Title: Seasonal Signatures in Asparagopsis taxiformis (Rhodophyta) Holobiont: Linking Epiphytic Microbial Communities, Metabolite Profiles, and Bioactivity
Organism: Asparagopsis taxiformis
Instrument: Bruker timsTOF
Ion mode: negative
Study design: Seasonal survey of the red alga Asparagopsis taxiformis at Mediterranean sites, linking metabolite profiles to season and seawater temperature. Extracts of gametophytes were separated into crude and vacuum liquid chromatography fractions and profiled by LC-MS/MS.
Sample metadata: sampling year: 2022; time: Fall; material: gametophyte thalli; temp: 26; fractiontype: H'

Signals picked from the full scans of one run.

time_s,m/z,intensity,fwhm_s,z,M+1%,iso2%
256,380.7629,2.7e3,22,-,-,-
257,420.1876,3.2e3,7,-,-,-
260,144.9755,1.4e3,15,-,-,-
261,262.9080,1.8e3,78,-,-,-
263,194.9061,2.6e3,80,-,-,-
263,350.8707,1.6e3,57,-,-,-
265,434.8440,2.3e3,96,-,-,-
267,500.8155,1.7e3,66,-,-,-
270,244.9063,1.4e3,52,-,-,-
272,506.5911,2.0e3,12,-,-,-
273,512.5850,2.2e3,12,-,-,-
273,347.1251,2.0e3,25,-,-,-
276,255.2332,1.3e3,12,-,-,-
276,384.8566,1.2e3,9,-,-,-
278,162.9603,2.2e3,184,-,-,-
279,386.8540,1.9e3,35,-,-,-
280,100.9858,2.1e3,195,-,-,-
280,460.7877,1.8e3,8,-,-,-
280,418.8364,1.4e3,5,-,-,-
281,400.8684,3.5e3,81,-,-,-
281,466.7822,1.8e3,7,-,-,-
281,264.9260,1.5e3,31,-,-,-
283,312.9146,3.0e3,156,-,-,-
285,310.8782,1.5e3,28,-,-,-
286,182.9892,1.5e3,43,-,-,-
288,329.1148,1.9e3,11,-,-,-
292,157.1235,3.2e3,13,-,-,-
292,403.1515,1.2e3,6,-,-,-
293,354.8283,2.5e3,7,-,-,-
298,452.6294,1.4e3,5,-,-,-
300,361.1405,2.9e3,23,-,-,-
300,150.0560,1.8e3,10,-,-,-
302,276.7992,1.4e3,20,-,-,-
303,152.0717,1.5e3,5,-,-,-
304,210.0773,2.9e3,21,-,-,-
304,154.1236,2.2e3,7,-,-,-
306,182.0825,2.7e3,11,-,-,-
306,408.8165,1.5e3,5,-,-,-
306,391.1505,1.3e3,7,-,-,-
306,328.7230,1.2e3,16,-,-,-
307,393.1669,2.7e3,12,-,-,-
307,299.0449,2.0e3,33,-,-,-
308,368.7759,3.5e3,7,-,-,-
308,324.8547,1.6e3,5,-,-,-
310,286.7400,3.2e3,7,-,-,-
310,370.7737,3.0e3,7,-,-,-
310,284.7421,2.1e3,7,-,-,-
310,440.8611,1.8e3,77,-,-,-
311,127.0036,3.1e3,14,-,-,-
311,310.8384,2.0e3,12,-,-,-
313,379.0416,3.0e3,9,-,-,-
313,276.7948,1.7e3,5,-,-,-
313,240.7517,1.5e3,5,-,-,-
314,196.0618,1.5e3,23,-,-,-
314,256.8874,1.2e3,5,-,-,-
314,444.7202,1.2e3,16,-,-,-
315,412.6815,1.7e3,5,-,-,-
315,160.8431,1.6e3,27,-,-,-
316,458.6289,3.6e3,6,-,-,-
316,460.6273,3.1e3,7,-,-,-
316,389.1613,2.9e3,6,-,-,-
316,393.1111,1.8e3,6,-,-,-
316,360.7366,1.5e3,5,-,-,-
317,329.1151,1.7e3,18,-,-,-
317,462.6693,1.5e3,5,-,-,-
320,261.0599,3.3e3,27,-,-,-
320,606.5899,1.6e3,5,-,-,-
321,301.0526,1.7e3,23,-,-,-
322,454.6384,2.8e3,5,-,-,-
322,370.7160,2.3e3,5,-,-,-
322,373.1403,2.0e3,10,-,-,-
322,241.0752,2.0e3,26,-,-,-
323,359.1254,1.9e3,8,-,-,-
323,244.9057,1.1e3,17,-,-,-
325,182.9892,1.6e3,46,-,-,-
326,480.1749,2.5e3,5,-,-,-
328,144.9649,1.8e3,86,-,-,-
329,220.1474,2.8e3,8,-,-,-
329,330.1228,2.4e3,6,-,-,-
330,644.5070,3.3e3,8,-,-,-
330,640.5107,3.3e3,8,-,-,-
332,406.7153,3.3e3,8,-,-,-
332,410.7118,2.0e3,5,-,-,-
332,218.8314,1.5e3,13,-,-,-
333,507.1621,1.5e3,6,-,-,-
334,558.6892,2.0e3,6,-,-,-
335,496.6883,2.6e3,11,-,-,-
335,221.0854,2.6e3,9,-,-,-
337,230.8115,1.2e3,6,-,-,-
338,166.8977,1.3e3,6,-,-,-
339,210.0771,3.4e3,9,-,-,-
339,166.0872,2.5e3,8,-,-,-
339,150.0561,1.6e3,4,-,-,-
340,223.1012,2.8e3,9,-,-,-
340,260.1424,1.8e3,5,-,-,-
340,208.9083,1.1e3,5,-,-,-
342,195.1391,3.8e3,9,-,-,-
342,239.1290,3.7e3,8,-,-,-
342,161.1005,1.8e3,16,-,-,-
343,457.0261,3.3e3,6,-,-,-
344,530.5736,3.6e3,7,-,-,-
344,548.6703,2.8e3,14,-,-,-
344,546.6723,2.4e3,19,-,-,-
344,528.5748,1.8e3,5,-,-,-
344,471.2597,1.4e3,11,-,-,-
345,484.7295,2.9e3,8,-,-,-
345,482.7318,2.4e3,7,-,-,-
345,540.6790,2.3e3,5,-,-,-
345,327.1357,2.0e3,5,-,-,-
345,227.1655,1.8e3,6,-,-,-
345,255.1066,1.6e3,10,-,-,-
345,486.7264,1.5e3,5,-,-,-
345,718.3135,1.2e3,7,-,-,-
347,345.0914,2.9e3,7,-,-,-
347,359.1610,2.6e3,6,-,-,-
349,468.6576,1.5e3,4,-,-,-
349,194.9066,1.1e3,10,-,-,-
350,395.2916,2.2e3,6,-,-,-
353,166.8976,1.5e3,11,-,-,-
353,310.8774,1.3e3,6,-,-,-
353,463.1728,1.2e3,8,-,-,-
354,471.6512,3.2e3,6,-,-,-
354,469.6535,1.9e3,4,-,-,-
354,473.6494,1.8e3,4,-,-,-
355,235.1012,1.8e3,9,-,-,-
355,433.1263,1.2e3,6,-,-,-
356,582.5910,3.5e3,7,-,-,-
356,204.9134,1.9e3,181,-,-,-
357,166.9573,1.5e3,10,-,-,-
357,244.9061,1.4e3,33,-,-,-
357,440.8612,1.2e3,10,-,-,-
357,184.8230,1.2e3,8,-,-,-
358,359.1618,1.8e3,5,-,-,-
358,114.9341,1.4e3,7,-,-,-
359,473.2754,2.4e3,11,-,-,-
360,419.1826,1.6e3,8,-,-,-
361,401.1354,3.2e3,5,-,-,-
361,433.1618,3.2e3,7,-,-,-
361,421.1614,2.8e3,10,-,-,-
361,718.3151,1.2e3,11,-,-,-
362,255.1603,2.6e3,9,-,-,-
362,626.5809,2.0e3,9,-,-,-
362,628.5784,1.5e3,8,-,-,-
364,237.0097,2.0e3,6,-,-,-
365,526.5548,3.7e3,7,-,-,-
365,370.7158,3.5e3,7,-,-,-
365,530.5507,2.7e3,5,-,-,-
365,570.5452,2.6e3,6,-,-,-
365,286.7400,1.8e3,6,-,-,-
366,641.2061,3.5e3,6,-,-,-
367,140.9783,2.3e3,191,-,-,-
367,103.0038,1.8e3,15,-,-,-
368,211.1707,3.1e3,6,-,-,-
368,241.2173,1.4e3,20,-,-,-
368,497.1682,1.2e3,10,-,-,-
369,515.0062,1.2e3,6,-,-,-
372,357.1460,1.5e3,7,-,-,-
374,570.5043,3.3e3,4,-,-,-
374,574.5003,2.8e3,5,-,-,-
374,318.7434,2.3e3,4,-,-,-
375,283.1378,3.2e3,12,-,-,-
376,251.1328,3.2e3,7,-,-,-
376,399.1202,2.7e3,7,-,-,-
376,184.8228,1.1e3,15,-,-,-
377,352.2133,3.4e3,6,-,-,-
377,144.9647,1.4e3,37,-,-,-
378,627.1677,2.5e3,14,-,-,-
378,249.1500,2.2e3,4,-,-,-
379,454.6424,3.4e3,5,-,-,-
379,250.7538,3.1e3,7,-,-,-
379,252.7513,2.7e3,5,-,-,-
379,714.5121,2.3e3,4,-,-,-
380,520.5523,3.4e3,5,-,-,-
380,712.5118,2.6e3,4,-,-,-
380,114.9339,1.6e3,11,-,-,-
381,449.2309,2.6e3,15,-,-,-
381,224.0286,2.1e3,4,-,-,-
382,239.0248,3.4e3,10,-,-,-
382,666.5924,2.0e3,4,-,-,-
382,668.5903,1.9e3,6,-,-,-
383,315.2542,3.0e3,9,-,-,-
383,351.2177,2.5e3,5,-,-,-
383,230.8113,2.3e3,119,-,-,-
383,182.8250,2.3e3,151,-,-,-
383,241.0220,2.1e3,10,-,-,-
383,718.3143,1.4e3,22,-,-,-
384,742.5241,1.5e3,4,-,-,-
386,166.8974,1.1e3,16,-,-,-
387,647.3280,3.6e3,10,1,33,-
387,228.8134,2.3e3,118,-,-,-
387,612.5732,2.1e3,4,-,-,-
387,609.2898,1.6e3,5,-,-,-
388,337.1458,1.6e3,6,-,-,-
389,654.5254,3.1e3,6,-,-,-
390,579.6535,3.1e3,6,-,-,-
390,256.9819,2.6e3,5,-,-,-
390,577.6564,2.4e3,4,-,-,-
390,258.9805,2.0e3,5,-,-,-
390,328.8797,1.0e3,9,-,-,-
391,581.6520,2.1e3,5,-,-,-
